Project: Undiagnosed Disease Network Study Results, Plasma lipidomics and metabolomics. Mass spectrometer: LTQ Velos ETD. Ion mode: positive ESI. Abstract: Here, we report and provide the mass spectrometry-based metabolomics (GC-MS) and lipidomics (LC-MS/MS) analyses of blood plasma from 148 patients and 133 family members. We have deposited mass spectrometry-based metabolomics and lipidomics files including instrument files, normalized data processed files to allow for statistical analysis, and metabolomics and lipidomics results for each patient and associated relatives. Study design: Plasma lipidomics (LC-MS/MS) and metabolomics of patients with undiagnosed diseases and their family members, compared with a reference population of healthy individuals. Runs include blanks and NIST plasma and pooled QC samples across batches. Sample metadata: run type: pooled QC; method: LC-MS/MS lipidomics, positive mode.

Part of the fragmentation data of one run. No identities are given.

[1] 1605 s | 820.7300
over 50%: [522.548,523.514,803.814]
15 to 50%: [520.523,521.550,546.556,547.532,548.537,549.526,574.580,575.562,577.577,602.602,603.596]
4 to 15%: [519.536,545.508,576.564,785.800]

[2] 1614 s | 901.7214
over 50%: [901.714]
15 to 50%: [621.531]
up to 4%: [599.587,619.523,622.499,623.528,883.760,884.904]

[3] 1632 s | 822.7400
over 50%: [522.536,523.489,548.552,549.551,550.541,551.533,577.558,805.789]
15 to 50%: [521.510,547.615,576.556,578.588,579.565,605.599]
4 to 15%: [524.570,525.495,575.581,604.611]

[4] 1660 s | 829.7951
over 50%: [570.649]
15 to 50%: [523.578,571.466]
4 to 15%: [524.476,812.806]

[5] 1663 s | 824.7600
over 50%: [524.540,525.513,550.579,551.562]
15 to 50%: [523.526,549.586,552.579,553.557,578.570,579.582,807.762]
4 to 15%: [577.575]

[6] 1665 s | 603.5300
over 50%: [603.537]
4 to 15%: [265.307,319.320,320.335]
up to 4%: [135.149,149.170,245.274,263.314,264.269,266.279,321.312,339.366,510.509,528.541,529.528,546.575,547.570,584.589]

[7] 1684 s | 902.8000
over 50%: [578.602,579.598,603.612,885.921]
15 to 50%: [577.660,601.611,602.634,605.613,628.631,629.615,885.108]
4 to 15%: [552.595,600.635,604.605,606.641,607.660,627.643,867.935]

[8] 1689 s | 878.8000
over 50%: [578.651,579.516,604.690]
15 to 50%: [577.752,603.782,605.588,861.896]
4 to 15%: [860.908]

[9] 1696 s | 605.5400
over 50%: [605.534]
up to 4%: [319.346,320.362,321.373,322.364,323.377,340.390,341.379,530.614,531.587,548.653]

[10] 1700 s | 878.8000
over 50%: [578.596,579.534,604.593,605.561]
15 to 50%: [577.672,580.535,581.545,603.570,861.855]
4 to 15%: [575.587,576.550,860.973]
up to 4%: [607.625]

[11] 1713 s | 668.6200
over 50%: [370.401,371.409]
15 to 50%: [369.390]
4 to 15%: [283.342,311.354,650.618,651.637]

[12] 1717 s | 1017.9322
over 50%: [369.382,649.646]
15 to 50%: [647.658]
4 to 15%: [493.501,565.514,729.753]
up to 4%: [243.228,661.664,737.778]
